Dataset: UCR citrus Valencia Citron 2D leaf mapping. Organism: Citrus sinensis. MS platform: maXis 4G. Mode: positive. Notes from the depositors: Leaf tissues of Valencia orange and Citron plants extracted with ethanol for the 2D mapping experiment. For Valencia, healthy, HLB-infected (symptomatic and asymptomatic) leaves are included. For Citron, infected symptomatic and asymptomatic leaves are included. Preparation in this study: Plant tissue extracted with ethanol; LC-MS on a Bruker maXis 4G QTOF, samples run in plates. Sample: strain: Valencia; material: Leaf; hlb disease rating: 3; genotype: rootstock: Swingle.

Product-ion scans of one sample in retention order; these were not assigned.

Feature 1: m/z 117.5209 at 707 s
{76.930, 100}

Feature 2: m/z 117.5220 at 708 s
{76.934, 73};
{107.944, 100}

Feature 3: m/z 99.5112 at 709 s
{87.957, 15};
{88.002, 100};
{97.009, 53};
{98.005, 18}

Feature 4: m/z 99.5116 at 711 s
{88.002, 34};
{88.508, 24};
{97.006, 25};
{99.512, 100}

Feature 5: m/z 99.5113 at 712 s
{89.000, 51};
{97.008, 100}

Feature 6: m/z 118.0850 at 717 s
{98.959, 7};
{118.086, 100}

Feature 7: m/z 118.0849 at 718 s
{76.931, 7};
{88.005, 9};
{94.939, 8};
{112.957, 5};
{118.085, 100}

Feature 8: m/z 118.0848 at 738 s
{76.932, 17};
{118.086, 100}

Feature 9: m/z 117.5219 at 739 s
{76.937, 89};
{114.959, 100}

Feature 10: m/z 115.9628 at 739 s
{92.945, 8};
{115.961, 100}

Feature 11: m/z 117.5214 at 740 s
{76.935, 83};
{94.937, 100};
{105.021, 77}

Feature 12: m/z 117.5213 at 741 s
{94.941, 100};
{95.947, 86};
{112.953, 64}

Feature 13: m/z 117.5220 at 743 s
{74.939, 83};
{103.939, 100}

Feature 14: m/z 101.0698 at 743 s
{74.935, 3};
{88.002, 5};
{94.076, 6};
{98.007, 13};
{98.064, 6};
{98.998, 6};
{101.070, 100}

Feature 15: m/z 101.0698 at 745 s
{79.993, 5};
{89.004, 7};
{97.007, 7};
{98.008, 8};
{101.069, 100}

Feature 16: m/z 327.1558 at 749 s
{133.974, 13};
{158.951, 11};
{173.984, 16};
{225.059, 11};
{228.896, 17};
{233.895, 22};
{238.881, 16};
{243.877, 15};
{248.903, 11};
{251.909, 32};
{261.893, 100};
{271.098, 11};
{279.906, 50};
{281.894, 20};
{298.131, 19};
{303.918, 17};
{310.303, 11};
{327.154, 68}

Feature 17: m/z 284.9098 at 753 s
{115.962, 12};
{116.968, 19};
{117.955, 16};
{210.880, 18};
{217.880, 13};
{220.877, 11};
{228.893, 19};
{233.902, 37};
{241.144, 12};
{243.885, 25};
{244.882, 18};
{251.910, 19};
{256.869, 11};
{256.896, 14};
{261.894, 100};
{262.888, 22};
{279.904, 47};
{281.902, 12}

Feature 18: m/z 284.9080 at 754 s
{108.053, 14};
{116.972, 14};
{122.095, 15};
{133.975, 18};
{139.004, 14};
{210.882, 31};
{212.885, 22};
{222.860, 15};
{228.076, 15};
{233.899, 56};
{256.882, 26};
{257.893, 18};
{259.894, 15};
{261.892, 100};
{262.886, 39};
{263.885, 22};
{279.900, 93};
{280.900, 27}

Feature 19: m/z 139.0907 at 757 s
{80.945, 43};
{95.061, 66};
{96.078, 52};
{98.070, 100};
{116.962, 50};
{123.079, 41}

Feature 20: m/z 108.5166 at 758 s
{83.056, 38};
{98.012, 100};
{100.015, 59}

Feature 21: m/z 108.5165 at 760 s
{97.007, 100};
{107.017, 78}

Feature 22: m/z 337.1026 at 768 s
{80.947, 6};
{142.953, 9};
{158.963, 5};
{184.881, 9};
{190.899, 6};
{217.091, 4};
{254.839, 9};
{290.864, 7};
{313.880, 4};
{317.104, 4};
{335.204, 8};
{337.104, 100}

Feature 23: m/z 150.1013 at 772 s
{80.949, 5};
{121.038, 11};
{124.083, 9};
{135.095, 12};
{150.099, 100}

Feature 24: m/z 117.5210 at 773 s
{76.930, 93};
{100.064, 100};
{114.957, 54}

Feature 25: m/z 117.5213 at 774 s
{76.932, 100}

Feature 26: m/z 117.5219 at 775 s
{76.040, 50};
{76.932, 62};
{95.942, 46};
{104.020, 100}

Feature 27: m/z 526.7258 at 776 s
{80.949, 10};
{107.954, 12};
{161.021, 12};
{189.052, 11};
{190.869, 10};
{190.900, 100};
{191.896, 17};
{192.898, 12};
{206.871, 11};
{208.914, 27};
{239.268, 10};
{247.094, 11};
{260.837, 10};
{276.811, 12};
{301.862, 11};
{388.885, 12};
{443.736, 17};
{462.774, 10}

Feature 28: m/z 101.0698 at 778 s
{97.007, 3};
{101.070, 100}

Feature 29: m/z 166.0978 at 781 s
{83.061, 17};
{124.085, 50};
{125.075, 8};
{135.068, 5};
{138.106, 8};
{147.092, 7};
{148.097, 9};
{149.083, 6};
{166.095, 100}

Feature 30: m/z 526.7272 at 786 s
{188.911, 6};
{189.058, 8};
{190.874, 6};
{190.901, 100};
{191.899, 12};
{200.944, 7};
{208.915, 18};
{221.063, 7};
{240.922, 6};
{340.918, 6};
{342.776, 9};
{372.115, 6};
{384.747, 7};
{458.727, 6};
{460.718, 6};
{495.915, 7};
{505.030, 10};
{524.601, 7}
